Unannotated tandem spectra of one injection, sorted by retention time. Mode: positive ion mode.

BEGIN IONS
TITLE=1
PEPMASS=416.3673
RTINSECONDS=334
283.2513 12
284.2558 2
297.2658 100
298.2698 23
299.2712 4
416.3658 5
END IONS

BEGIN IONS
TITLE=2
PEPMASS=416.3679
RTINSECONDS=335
119.0576 2
148.9886 2
283.2497 72
284.2539 15
285.2582 3
297.2664 100
298.2694 29
299.2740 6
416.3668 8
END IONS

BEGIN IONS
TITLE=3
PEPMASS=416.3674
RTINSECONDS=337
70.0302 3
95.0550 3
97.0715 3
109.0702 2
283.2500 100
284.2536 21
285.2631 3
297.2671 72
298.2704 21
416.3677 5
END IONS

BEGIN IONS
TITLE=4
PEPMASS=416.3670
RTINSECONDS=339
83.0533 3
119.0560 3
251.0348 5
283.2494 100
284.2533 27
297.2653 13
298.2696 6
307.0961 6
308.1004 3
416.3632 3
END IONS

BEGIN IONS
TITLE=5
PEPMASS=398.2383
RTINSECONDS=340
283.2516 8
396.1591 6
398.2389 100
END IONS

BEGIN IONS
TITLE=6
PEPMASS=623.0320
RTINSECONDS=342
331.9429 12
393.9637 23
413.9698 15
415.9669 12
455.9818 21
475.9890 23
477.9850 39
540.0037 100
558.0143 36
623.0312 87
END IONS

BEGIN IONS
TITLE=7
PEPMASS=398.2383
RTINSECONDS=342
129.0739 3
283.2500 9
398.2382 100
END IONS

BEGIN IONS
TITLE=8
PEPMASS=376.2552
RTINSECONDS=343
86.0279 20
117.0416 25
119.0572 74
120.0620 7
131.0589 22
145.0767 100
146.0790 17
159.0938 42
185.1112 7
376.2545 8
END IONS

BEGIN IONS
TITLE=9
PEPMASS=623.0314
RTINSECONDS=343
331.9434 15
393.9632 26
413.9705 18
415.9650 15
455.9829 20
475.9893 26
477.9847 37
540.0032 100
558.0153 35
623.0302 85
END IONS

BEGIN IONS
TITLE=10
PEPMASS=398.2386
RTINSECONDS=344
283.2502 5
396.2264 5
398.2376 100
END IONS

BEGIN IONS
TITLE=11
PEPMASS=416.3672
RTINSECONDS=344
70.0303 4
88.0434 6
114.0635 12
132.0755 69
133.0798 7
150.0875 8
283.2490 4
311.2830 100
312.2862 24
416.3669 17
END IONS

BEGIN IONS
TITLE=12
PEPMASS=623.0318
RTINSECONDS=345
331.9439 15
393.9633 25
413.9703 16
415.9659 15
455.9828 23
475.9889 26
477.9860 39
540.0032 100
558.0156 33
623.0315 86
END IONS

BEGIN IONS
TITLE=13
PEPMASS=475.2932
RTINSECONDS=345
147.0916 2
251.0312 100
252.0346 13
307.0971 82
308.1000 17
309.1031 2
325.1151 3
363.1624 68
364.1666 19
419.2272 3
END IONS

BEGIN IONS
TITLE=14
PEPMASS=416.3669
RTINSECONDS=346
88.0442 8
114.0639 12
132.0756 89
133.0800 7
150.0873 10
251.0304 10
283.2487 8
311.2839 100
312.2856 29
416.3645 23
END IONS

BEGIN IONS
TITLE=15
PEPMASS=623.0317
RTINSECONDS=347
331.9436 13
393.9628 23
413.9711 16
415.9655 14
455.9819 19
475.9889 24
477.9845 37
540.0036 100
558.0153 31
623.0323 85
END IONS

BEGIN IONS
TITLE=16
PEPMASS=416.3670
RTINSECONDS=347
88.0441 14
114.0623 15
132.0756 76
133.0791 7
150.0896 14
283.2490 6
311.2826 100
312.2855 31
313.2869 6
416.3669 18
END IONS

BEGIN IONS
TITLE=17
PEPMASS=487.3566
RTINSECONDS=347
93.0388 3
183.1268 3
226.1307 3
229.1375 6
307.0972 3
363.1632 5
485.1063 13
487.3566 100
END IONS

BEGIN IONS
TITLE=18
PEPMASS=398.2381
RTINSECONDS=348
283.2543 26
398.2377 100
END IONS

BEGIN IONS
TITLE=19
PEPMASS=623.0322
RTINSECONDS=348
331.9433 15
393.9630 25
413.9699 15
415.9658 15
455.9829 23
475.9896 27
477.9859 38
540.0034 100
558.0142 35
623.0317 93
END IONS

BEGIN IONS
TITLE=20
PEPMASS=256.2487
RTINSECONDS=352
88.0436 11
102.0605 14
116.0788 3
130.0927 4
148.9878 3
172.1501 4
256.2479 100
END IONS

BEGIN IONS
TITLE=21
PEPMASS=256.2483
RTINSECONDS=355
88.0431 9
102.0621 12
116.0803 4
130.0954 4
139.0853 3
256.2482 100
END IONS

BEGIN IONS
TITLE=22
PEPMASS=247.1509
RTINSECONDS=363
83.0293 7
98.0280 10
107.0300 14
120.0524 35
124.0597 100
148.0627 27
153.0413 6
154.0500 25
END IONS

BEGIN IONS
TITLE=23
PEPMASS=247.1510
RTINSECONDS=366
103.0254 4
107.0323 7
120.0540 13
124.0600 100
148.0630 35
154.0489 18
172.0919 8
245.1096 4
END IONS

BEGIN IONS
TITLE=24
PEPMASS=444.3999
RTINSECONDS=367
95.0565 4
299.2422 3
311.2835 100
312.2849 22
313.2902 5
325.2975 11
326.3085 4
444.4030 5
END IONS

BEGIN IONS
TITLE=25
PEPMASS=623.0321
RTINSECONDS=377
331.9434 17
393.9632 24
413.9701 17
415.9668 16
455.9813 24
475.9901 28
477.9840 40
540.0037 100
558.0144 34
623.0318 80
END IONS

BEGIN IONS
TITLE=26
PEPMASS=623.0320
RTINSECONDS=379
331.9435 14
393.9634 22
413.9705 15
415.9656 15
455.9822 20
475.9898 24
477.9855 38
540.0040 100
558.0139 34
623.0319 84
END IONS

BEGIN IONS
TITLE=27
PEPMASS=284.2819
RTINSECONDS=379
88.0440 4
97.0349 4
97.0724 5
102.0617 11
121.0736 3
139.0857 4
284.2817 100
END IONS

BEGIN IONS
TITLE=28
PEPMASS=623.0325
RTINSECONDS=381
331.9428 16
393.9632 25
413.9704 18
415.9644 14
455.9821 23
475.9903 25
477.9850 38
540.0026 100
558.0145 29
623.0311 90
END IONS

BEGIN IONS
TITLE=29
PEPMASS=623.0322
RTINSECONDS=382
331.9432 14
393.9638 24
413.9701 17
415.9662 12
455.9825 21
475.9894 20
477.9845 36
540.0040 100
558.0143 32
623.0319 88
END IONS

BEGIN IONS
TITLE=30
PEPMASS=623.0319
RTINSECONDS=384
331.9429 13
393.9629 25
413.9705 14
415.9653 14
455.9820 19
475.9906 24
477.9852 40
540.0035 100
558.0151 34
623.0311 85
END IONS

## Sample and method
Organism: Propionibacterium sp.
Mass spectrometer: impact HD
Setting: human skin isolate
Medium: TSB
Material: culture extract of skin isolate
Extract: SPE HLB, 100% MeOH elution
Data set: Human Skin Microbiome Isolates
